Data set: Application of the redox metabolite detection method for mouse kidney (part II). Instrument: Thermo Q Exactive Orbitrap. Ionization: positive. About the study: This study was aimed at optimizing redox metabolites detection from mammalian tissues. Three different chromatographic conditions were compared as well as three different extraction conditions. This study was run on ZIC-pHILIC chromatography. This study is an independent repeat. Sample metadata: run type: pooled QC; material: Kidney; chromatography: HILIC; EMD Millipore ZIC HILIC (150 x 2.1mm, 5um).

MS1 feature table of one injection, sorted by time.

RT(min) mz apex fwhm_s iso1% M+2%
12.60 879.153 1.0e5 9 - -
12.64 732.461 8.8e5 24 - -
12.64 799.048 8.1e5 24 - -
12.64 732.629 7.6e5 11 - -
12.64 799.139 6.2e5 26 - -
12.64 732.211 5.7e5 20 147 -
12.64 799.230 4.5e5 26 - -
12.64 798.683 4.4e5 22 - -
12.64 732.795 3.2e5 11 - -
12.64 878.752 2.8e5 24 - -
12.64 878.652 2.6e5 31 - -
12.64 732.127 2.4e5 24 - -
12.64 676.118 2.4e5 26 - -
12.64 676.426 1.8e5 15 - -
12.64 976.167 1.3e5 31 - -
12.64 246.181 1.1e5 24 - -
12.64 358.030 9.8e4 13 - -
12.64 209.128 9.0e4 20 - -
12.64 498.220 6.7e4 11 - -
12.65 746.300 1.0e5 10 - -
12.67 732.712 4.6e5 20 - -
12.67 878.852 3.2e5 22 - -
12.67 798.592 2.2e5 24 - -
12.67 878.552 1.8e5 26 - -
12.67 878.451 1.7e5 20 101 -
12.67 976.055 1.5e5 17 - -
12.67 799.502 1.3e5 13 - -
12.67 306.075 1.1e5 15 - -
12.67 976.613 9.8e4 17 - -
12.67 141.051 7.2e4 428 - -
12.71 976.279 1.5e5 26 - -
12.71 164.128 1.0e5 41 - -
12.74 976.391 1.9e5 17 - -
12.74 343.074 1.7e5 17 - -
12.78 732.294 7.5e5 22 - -
12.78 163.108 6.1e5 20 - -
12.78 422.036 4.5e5 13 - -
12.78 743.216 4.1e5 24 - -
12.78 676.195 2.5e5 22 - -
12.78 743.383 2.4e5 17 - -
12.78 618.989 2.3e5 15 - -
12.78 686.046 1.9e5 24 - -
12.78 646.989 1.8e5 15 - -
12.78 130.086 1.7e5 26 - -
12.78 640.972 1.6e5 17 - -
12.78 676.042 1.6e5 20 - -
12.78 686.200 1.4e5 13 - -
12.78 879.051 1.4e5 33 - -
12.78 685.969 1.3e5 22 - -
12.78 686.276 1.1e5 24 - -
12.78 732.962 1.0e5 15 - -
12.78 190.157 9.3e4 20 - -
12.78 97.029 6.7e4 13 - -
12.78 662.954 6.6e4 17 - -
12.82 732.378 8.5e5 31 - -
12.82 810.507 7.9e5 24 - -
12.82 625.007 6.7e5 17 16 7
12.82 810.689 6.3e5 24 - -
12.82 810.416 5.7e5 31 - -
12.82 743.049 5.3e5 28 - -
12.82 581.042 3.5e5 17 20 -
12.82 799.321 3.4e5 24 - -
12.82 676.349 2.2e5 15 - -
12.82 742.798 1.9e5 9 - -
12.82 686.123 1.6e5 7 - -
12.82 743.466 1.5e5 28 - -
12.82 891.659 1.4e5 9 - -
12.82 891.759 1.3e5 15 - -
12.82 685.891 9.2e4 13 - -
12.82 237.196 8.1e4 438 - -
12.82 70.065 7.5e4 22 - -
12.82 686.355 7.0e4 9 - -
12.85 810.598 6.3e5 31 - -
12.85 743.133 4.3e5 24 - -
12.85 810.780 3.7e5 37 - -
12.85 742.966 3.3e5 17 117 -
12.85 810.871 2.9e5 33 - -
12.85 891.558 2.6e5 13 - -
12.85 810.963 2.3e5 26 - -
12.85 742.882 1.9e5 28 - -
12.85 891.458 1.6e5 24 - -
12.85 891.358 1.5e5 7 - -
12.85 975.944 1.0e5 9 - -
12.85 990.397 9.1e4 9 97 -
12.85 743.717 8.2e4 9 - -
12.89 258.110 7.1e5 9 - -
12.89 115.087 4.7e5 22 - -
12.89 810.326 2.3e5 24 - -
12.89 132.102 1.9e5 39 - -
12.89 799.412 1.4e5 33 - -
12.89 810.234 1.3e5 15 - -
12.89 811.054 1.3e5 28 - -
12.89 134.100 6.4e4 22 - -
12.96 218.150 8.0e4 24 - -
13.00 176.924 6.9e4 96 - -
13.04 192.142 1.1e5 22 - -
13.07 357.224 2.2e5 20 - -
13.07 289.150 1.7e5 28 - -
13.07 177.123 1.6e5 20 - -
13.07 891.757 1.2e5 11 - -
13.07 686.122 1.1e5 15 - -
13.07 811.146 9.4e4 9 - -
13.11 676.040 7.2e4 13 - -
13.16 746.549 8.1e4 8 - -
13.18 369.249 5.6e5 24 17 -
13.18 275.207 1.4e5 42 - -
13.18 185.128 1.3e5 22 - -
13.18 322.910 7.1e4 77 - -
13.22 151.625 4.1e5 22 - -
13.22 164.930 2.1e5 111 - -
13.25 198.906 9.6e4 99 - -
13.25 186.912 9.1e4 70 - -
13.33 357.249 6.4e5 26 19 -
13.33 189.135 2.7e5 26 - -
13.33 179.128 1.3e5 26 - -
13.33 316.188 7.5e4 95 - -
13.36 144.102 1.1e5 28 - -
13.36 214.180 7.3e4 314 - -
13.36 261.121 6.7e4 96 - -
13.40 244.933 6.2e4 262 - -
13.51 329.218 3.0e5 24 15 -
13.51 261.192 1.8e5 26 - -
13.51 242.161 9.7e4 26 - -
13.51 314.171 6.8e4 17 - -
13.55 104.107 8.5e5 9 - -
13.55 132.077 6.1e5 9 - -
13.55 162.076 3.2e5 11 - -
13.55 162.112 2.7e5 9 - -
13.55 203.053 1.6e5 7 - -
13.55 118.086 1.1e5 20 - -
13.55 202.069 6.7e4 35 - -
13.62 319.161 2.4e5 35 - -
13.62 252.134 1.5e5 17 - -
13.65 347.142 3.7e5 20 11 -
13.69 487.214 1.5e5 20 - -
13.69 369.124 7.5e4 20 - -
13.73 157.170 1.1e5 74 - -
13.73 991.742 6.6e4 11 - -
13.76 779.793 1.1e5 17 - -
13.80 779.519 1.6e5 39 - -
13.80 779.702 1.5e5 29 - -
13.80 303.202 9.1e4 20 - -
13.84 714.644 4.0e5 35 - -
13.84 933.464 1.3e5 11 - -
13.84 715.143 8.6e4 17 - -
13.87 857.570 7.7e4 9 - -
13.91 714.810 4.1e5 31 - -
13.95 714.727 3.9e5 33 - -
13.95 933.405 2.0e5 31 - -
13.95 659.671 1.9e5 17 - -
13.95 659.902 1.9e5 24 - -
13.95 307.161 1.8e5 35 - -
13.95 714.978 1.7e5 38 - -
13.95 779.428 1.6e5 31 - -
13.95 755.709 8.2e4 9 - -
13.95 857.472 7.4e4 19 - -
13.98 779.884 7.7e4 31 - -
14.02 715.060 2.3e5 22 - -
14.07 132.077 3.8e5 10 - -
14.07 714.560 3.7e5 33 93 -
14.07 162.112 2.5e5 10 - -
14.07 177.102 2.2e5 63 - -
14.07 659.826 2.1e5 26 - -
14.07 231.069 1.9e5 22 - -
14.07 793.594 1.5e5 12 - -
14.07 714.393 1.5e5 34 - -
14.07 705.056 1.3e5 20 115 -
14.07 881.495 1.3e5 17 - -
14.07 659.594 1.1e5 24 - -
14.07 881.771 1.0e5 22 - -
14.07 779.338 9.7e4 14 - -
14.07 297.041 8.4e4 26 - -
14.07 660.057 7.7e4 13 - -
14.07 311.035 6.2e4 22 - -
14.09 160.076 6.3e5 63 - -
14.09 191.077 4.9e5 21 8 -
14.09 991.680 2.3e5 23 - -
14.09 991.555 1.8e5 32 - -
14.09 779.610 1.7e5 31 - -
14.09 705.140 1.4e5 20 - -
14.09 755.901 1.3e5 6 - -
14.09 793.497 1.2e5 6 - -
14.09 881.605 1.2e5 33 - -
14.09 934.579 1.1e5 12 - -
14.09 659.979 1.0e5 22 - -
14.09 358.201 9.0e4 21 - -
14.09 769.060 8.8e4 19 - -
14.09 331.016 6.2e4 19 - -
14.12 169.095 7.9e5 23 - -
14.12 260.171 5.0e5 21 11 -
14.12 933.287 2.6e5 9 - -
14.12 129.102 2.3e5 21 - -
14.12 355.154 2.2e5 89 19 -
14.12 137.103 2.0e5 20 - -
14.12 933.464 1.9e5 28 - -
14.12 881.661 1.9e5 23 - -
14.12 225.052 1.8e5 23 - -
14.12 705.223 1.7e5 20 - -
14.12 991.493 1.6e5 28 - -
14.12 991.618 1.5e5 35 - -
14.12 209.075 1.3e5 25 - -
14.12 881.550 1.0e5 30 - -
14.12 318.213 1.0e5 19 - -
14.12 793.746 9.9e4 9 - -
14.12 210.108 9.7e4 21 - -
14.12 363.046 9.5e4 25 - -
14.12 991.930 9.2e4 16 - -
14.12 769.334 9.1e4 25 - -
14.12 991.992 8.8e4 26 - -
14.12 835.312 8.8e4 10 - -
14.12 768.968 8.8e4 9 - -
14.12 291.024 7.3e4 19 - -
14.12 835.363 7.0e4 21 - -
14.12 289.053 6.8e4 22 - -
14.14 155.127 7.4e5 22 - -
14.14 714.476 2.3e5 33 - -
14.14 991.430 1.9e5 13 - -
14.14 933.641 1.6e5 16 - -
14.14 84.081 1.5e5 21 - -
14.14 933.228 1.3e5 18 - -
14.14 226.086 1.3e5 21 - -
14.14 933.170 1.2e5 13 - -
14.14 148.110 9.3e4 22 - -
14.14 793.545 9.3e4 10 - -
14.14 857.369 7.3e4 19 - -
14.14 857.571 7.2e4 21 - -
14.17 933.345 2.3e5 15 - -
14.17 203.070 7.8e4 21 - -
14.19 933.523 1.6e5 15 - -
14.19 769.150 1.2e5 22 - -
14.19 835.256 1.2e5 14 - -
14.19 769.243 8.9e4 20 - -
14.19 249.067 6.7e4 23 - -
14.22 991.742 1.9e5 31 - -
14.22 991.867 1.5e5 21 - -
14.22 123.594 1.1e5 21 - -
14.22 793.446 1.0e5 15 - -
14.22 835.415 9.0e4 17 - -
14.22 881.438 8.9e4 13 - -
14.22 952.631 7.2e4 10 - -
14.22 147.119 7.0e4 10 - -
14.22 934.638 6.7e4 13 - -
14.22 161.079 6.4e4 64 - -
14.22 933.819 6.4e4 12 - -
14.24 705.474 8.2e4 35 - -
14.27 933.581 1.7e5 12 - -
14.29 704.973 1.1e5 19 116 -
14.32 835.153 8.7e4 27 - -
14.34 218.186 1.9e5 61 - -
14.39 104.107 5.3e5 6 - -
14.39 258.110 3.4e5 6 - -
14.39 162.112 1.6e5 6 - -
14.39 881.716 1.5e5 6 - -
14.39 132.077 1.1e5 9 - -
14.39 256.101 1.1e5 39 - -
14.39 793.444 7.6e4 21 - -
14.39 793.495 7.2e4 15 - -
14.44 835.259 6.3e4 15 - -
14.52 122.006 6.7e4 383 - -
14.54 175.106 7.2e4 25 - -
14.57 255.097 8.2e5 39 - -
14.57 82.014 7.4e4 267 - -
14.62 933.760 6.7e4 34 - -
14.67 175.125 1.3e5 13 - -
14.69 130.097 1.6e5 27 - -
14.69 991.867 7.0e4 9 - -
14.69 253.096 6.2e4 24 - -
14.72 197.101 4.5e5 24 8 -
14.72 933.287 7.9e4 13 - -
14.74 219.083 1.8e5 22 - -
14.77 176.116 6.5e5 28 7 -
14.77 184.124 1.8e5 27 - -
14.77 70.065 1.4e5 30 - -
14.77 116.071 1.3e5 30 - -
14.77 96.957 1.2e5 402 - -
14.79 175.130 8.6e4 33 - -
14.84 258.110 4.3e5 6 - -
14.84 158.092 1.9e5 25 - -
14.84 162.112 1.3e5 10 - -
14.84 184.889 1.2e5 175 - -
14.84 115.964 7.0e4 361 - -
14.92 175.127 1.6e5 15 - -
15.24 162.907 1.2e5 196 - -
15.39 189.135 1.6e5 24 - -
15.92 130.933 6.7e4 277 - -
16.31 120.102 2.7e5 222 - -
16.51 119.085 4.4e5 33 - -
16.94 339.264 2.6e5 306 - -
17.11 275.207 7.0e4 60 - -
17.36 375.937 8.7e4 190 - -
17.39 351.937 3.0e5 198 - -
17.64 346.982 1.7e5 150 - -
17.81 256.983 6.2e4 177 - -
17.84 233.967 3.8e5 193 - -
17.84 181.939 1.4e5 30 - -
17.84 240.142 7.3e4 461 - -
17.86 198.001 2.0e5 189 - -
17.86 352.921 1.1e5 187 - -
17.86 251.978 1.0e5 145 - -
17.86 274.994 6.6e4 181 - -
17.89 250.994 1.0e5 168 - -
17.91 257.967 1.4e5 205 - -
17.91 452.881 8.2e4 213 - -
17.94 311.945 1.5e5 204 - -
18.16 300.923 9.3e4 136 - -
18.19 378.900 1.2e5 190 - -
18.19 197.017 1.1e5 192 - -
18.19 164.103 7.9e4 69 - -
18.41 438.841 7.1e4 141 - -
18.44 273.960 3.2e5 190 - -
18.44 274.944 3.1e5 192 - -
18.44 297.960 1.0e5 175 - -
18.44 400.883 6.5e4 130 - -
18.46 418.893 1.2e5 160 - -
18.56 258.110 7.3e4 9 - -
18.56 162.112 7.2e4 15 - -
18.59 374.903 3.2e5 205 - -
18.66 174.001 2.7e5 166 - -
18.66 234.180 1.4e5 72 - -
18.69 165.087 2.9e5 42 - -
18.74 155.990 1.2e5 171 - -
18.89 120.972 9.6e4 277 - -
18.99 196.967 1.4e5 109 - -
19.01 136.950 1.4e5 301 - -
19.01 340.916 1.2e5 67 - -
19.04 296.926 3.5e5 93 - -
19.04 162.929 3.4e5 300 - -
19.04 400.857 7.5e4 34 - -
19.09 422.864 1.3e5 49 - -
19.09 195.983 7.7e4 94 - -
19.11 186.944 1.7e5 58 - -
19.14 218.949 2.3e5 49 - -
19.14 362.898 1.8e5 42 19 13
19.14 406.887 7.0e4 36 - -
19.16 202.921 4.4e5 55 - -
19.16 268.893 3.4e5 24 - -
19.16 366.869 8.5e4 21 - -
19.16 184.920 7.0e4 21 - -
19.19 250.891 1.1e5 24 - -
19.19 224.881 7.2e4 27 - -
19.19 450.851 6.2e4 12 - -
19.19 388.851 6.2e4 13 - -
19.21 226.936 1.6e5 22 - -
19.21 292.908 1.2e5 25 - -
19.21 306.902 1.1e5 15 - -
19.21 358.880 1.1e5 21 - -
19.21 226.904 8.8e4 21 - -
19.21 186.912 8.2e4 22 - -
19.24 398.872 9.0e4 24 - -
19.26 484.895 2.9e5 54 - -
19.26 308.885 2.6e5 21 - -
19.26 374.857 2.2e5 21 - -
19.26 180.964 2.1e5 57 - -
19.26 414.850 1.7e5 25 - -
19.26 480.821 1.5e5 16 - -
19.26 284.920 8.9e4 19 - -
19.26 464.844 8.3e4 13 - -
19.26 478.838 6.3e4 22 - -
19.29 546.793 1.9e5 15 - -
19.29 378.879 1.5e5 51 - -
19.29 206.943 1.3e5 60 - -
19.29 586.786 9.2e4 25 - -
19.29 128.948 7.6e4 13 - -
19.29 570.809 7.5e4 18 - -
19.34 312.907 1.3e5 51 - -
19.34 444.851 1.3e5 48 - -
19.34 286.928 1.1e5 52 - -
19.34 484.844 1.1e5 46 - -
19.39 584.800 1.1e5 40 - -
19.39 128.947 1.1e5 43 - -
19.39 615.797 7.5e4 42 - -
19.39 418.871 6.2e4 48 - -
19.41 487.841 9.8e4 43 - -
19.41 550.814 8.6e4 52 - -
19.44 498.830 1.3e5 22 - -
19.44 637.779 7.9e4 15 - -
19.44 690.763 7.2e4 40 - -
19.44 750.303 6.7e4 16 - -
19.44 774.744 6.6e4 33 - -
19.49 835.757 8.7e4 30 - -
19.49 678.783 8.4e4 40 - -
19.49 256.059 6.8e4 36 - -
19.51 782.776 2.7e5 39 12 -
19.51 612.838 1.8e5 37 - -
19.51 698.766 1.8e5 37 - -
19.51 875.776 1.5e5 34 - -
19.51 603.820 1.5e5 37 - -
19.51 499.828 1.2e5 36 - -
19.51 398.885 1.1e5 46 - -
19.51 751.775 9.7e4 37 - -
19.51 678.771 9.1e4 27 43 -
19.51 976.667 6.3e4 31 - -
19.54 530.829 5.5e5 42 - -
19.54 906.777 2.1e5 36 - -
19.54 643.839 2.1e5 37 - -
19.54 685.830 2.0e5 36 - -
19.54 623.829 1.7e5 34 - -
19.54 800.812 1.7e5 39 - -
19.54 667.794 1.6e5 30 - -
19.54 917.768 1.4e5 31 - -
